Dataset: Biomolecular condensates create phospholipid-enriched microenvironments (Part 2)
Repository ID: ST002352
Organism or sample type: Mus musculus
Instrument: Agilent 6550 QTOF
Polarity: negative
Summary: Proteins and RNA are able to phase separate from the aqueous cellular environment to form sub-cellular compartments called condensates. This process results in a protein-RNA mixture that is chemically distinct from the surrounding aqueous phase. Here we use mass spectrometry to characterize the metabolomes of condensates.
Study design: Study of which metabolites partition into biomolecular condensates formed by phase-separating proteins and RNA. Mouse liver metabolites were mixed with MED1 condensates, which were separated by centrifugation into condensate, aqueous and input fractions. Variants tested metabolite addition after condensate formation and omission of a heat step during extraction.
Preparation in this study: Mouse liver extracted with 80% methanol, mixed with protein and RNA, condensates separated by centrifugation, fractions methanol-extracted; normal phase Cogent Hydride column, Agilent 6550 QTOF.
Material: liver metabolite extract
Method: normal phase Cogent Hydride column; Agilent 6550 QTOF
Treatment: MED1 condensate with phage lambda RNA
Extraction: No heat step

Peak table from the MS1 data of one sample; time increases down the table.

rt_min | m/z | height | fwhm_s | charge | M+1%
23.22 | 426.908 | 1.4e4 | 16 | - | -
23.22 | 616.880 | 1.2e4 | 56 | - | -
23.22 | 761.309 | 8.6e3 | 22 | - | -
23.22 | 898.781 | 8.6e3 | 42 | - | -
23.23 | 768.811 | 1.3e4 | 63 | - | -
23.25 | 464.924 | 7.0e3 | 7 | - | -
23.27 | 395.870 | 1.5e4 | 26 | - | -
23.27 | 255.234 | 7.3e3 | 18 | - | -
23.30 | 340.001 | 4.8e4 | 180 | - | -
23.30 | 422.951 | 1.1e4 | 77 | - | -
23.32 | 188.972 | 2.4e4 | 130 | - | -
23.32 | 542.902 | 1.7e4 | 96 | - | -
23.32 | 314.055 | 1.2e4 | 73 | - | -
23.32 | 199.954 | 8.4e3 | 27 | - | -
23.33 | 317.046 | 8.5e3 | 33 | - | -
23.38 | 793.808 | 7.2e3 | 4 | - | -
23.38 | 104.021 | 7.1e3 | 5 | - | -
23.40 | 513.902 | 8.4e3 | 13 | - | -
23.40 | 604.350 | 8.0e3 | 10 | - | -
23.41 | 168.964 | 3.1e4 | 180 | - | -
23.41 | 543.897 | 9.5e3 | 43 | - | -
23.43 | 631.862 | 1.0e4 | 78 | - | -
23.45 | 565.858 | 9.0e3 | 17 | - | -
23.48 | 289.262 | 9.5e3 | 6 | - | -
23.48 | 577.871 | 7.9e3 | 15 | - | -
23.50 | 332.914 | 1.9e4 | 106 | - | -
23.50 | 200.953 | 1.2e4 | 87 | - | -
23.50 | 339.925 | 8.4e3 | 43 | - | -
23.51 | 300.937 | 9.5e3 | 75 | - | -
23.53 | 376.395 | 8.2e3 | 13 | - | -
23.60 | 397.915 | 1.0e4 | 34 | - | -
23.63 | 424.913 | 4.9e4 | 159 | 1 | 37
23.63 | 163.988 | 7.6e3 | 8 | - | -
23.65 | 331.918 | 1.1e4 | 81 | - | -
23.66 | 285.962 | 1.7e4 | 10 | - | -
23.66 | 90.986 | 1.1e4 | 81 | - | -
23.66 | 317.046 | 8.2e3 | 27 | - | -
23.68 | 426.904 | 1.3e4 | 54 | - | -
23.68 | 439.926 | 1.2e4 | 63 | - | -
23.68 | 242.963 | 1.1e4 | 26 | - | -
23.70 | 421.919 | 9.0e3 | 49 | - | -
23.70 | 213.971 | 8.6e3 | 72 | - | -
23.70 | 513.907 | 8.3e3 | 26 | - | -
23.70 | 718.828 | 7.9e3 | 11 | - | -
23.71 | 423.917 | 3.4e4 | 154 | - | -
23.71 | 481.888 | 7.2e3 | 11 | - | -
23.73 | 345.999 | 4.0e4 | 206 | - | -
23.73 | 449.909 | 1.5e4 | 41 | - | -
23.73 | 980.016 | 8.9e3 | 46 | - | -
23.75 | 315.948 | 4.5e4 | 189 | - | -
23.75 | 330.920 | 3.5e4 | 163 | - | -
23.75 | 329.964 | 1.6e4 | 95 | - | -
23.76 | 214.968 | 1.0e4 | 74 | - | -
23.78 | 487.050 | 1.5e4 | 85 | - | -
23.78 | 341.003 | 1.5e4 | 90 | - | -
23.80 | 215.068 | 4.1e4 | 111 | - | -
23.80 | 528.887 | 2.7e4 | 122 | - | -
23.80 | 308.107 | 7.4e3 | 11 | - | -
23.81 | 285.982 | 2.6e4 | 64 | - | -
23.83 | 233.078 | 3.0e4 | 113 | - | -
23.83 | 242.963 | 1.1e4 | 10 | - | -
23.84 | 318.942 | 1.7e4 | 106 | - | -
23.84 | 646.874 | 7.3e3 | 13 | - | -
23.86 | 438.929 | 2.9e4 | 145 | - | -
23.86 | 527.890 | 2.2e4 | 117 | - | -
23.86 | 144.994 | 7.7e3 | 9 | - | -
23.89 | 198.955 | 4.6e4 | 344 | - | -
23.89 | 199.954 | 8.8e3 | 13 | - | -
23.91 | 344.939 | 2.4e4 | 70 | - | -
23.91 | 226.987 | 2.3e4 | 157 | - | -
23.91 | 317.945 | 2.3e4 | 137 | - | -
23.91 | 255.981 | 8.5e3 | 20 | - | -
23.91 | 155.948 | 8.1e3 | 13 | - | -
23.96 | 329.924 | 9.8e3 | 74 | - | -
23.98 | 505.061 | 9.7e3 | 61 | - | -
24.01 | 347.002 | 8.5e3 | 17 | - | -
24.01 | 331.959 | 7.5e3 | 10 | - | -
24.03 | 134.993 | 1.0e4 | 74 | - | -
24.03 | 261.109 | 8.7e3 | 24 | - | -
24.04 | 390.939 | 1.1e4 | 42 | - | -
24.04 | 299.992 | 8.9e3 | 20 | - | -
24.08 | 346.936 | 3.3e4 | 192 | - | -
24.08 | 360.951 | 2.2e4 | 144 | - | -
24.09 | 359.955 | 1.7e4 | 103 | - | -
24.09 | 450.908 | 1.6e4 | 101 | - | -
24.09 | 343.004 | 1.5e4 | 97 | - | -
24.09 | 255.233 | 9.2e3 | 44 | - | -
24.11 | 345.939 | 2.6e4 | 158 | - | -
24.11 | 452.944 | 9.7e3 | 76 | - | -
24.13 | 347.936 | 8.8e3 | 41 | - | -
24.19 | 330.960 | 3.0e4 | 167 | - | -
24.24 | 211.974 | 1.4e4 | 92 | - | -
24.26 | 300.977 | 1.6e4 | 105 | - | -
24.32 | 335.047 | 1.3e4 | 86 | - | -
24.39 | 120.977 | 1.5e4 | 98 | - | -
24.44 | 167.019 | 1.6e4 | 100 | - | -
24.49 | 285.984 | 2.3e4 | 36 | - | -
24.49 | 256.978 | 1.8e4 | 115 | - | -
24.77 | 256.978 | 1.7e4 | 21 | - | -
24.87 | 289.409 | 1.7e4 | 7 | - | -
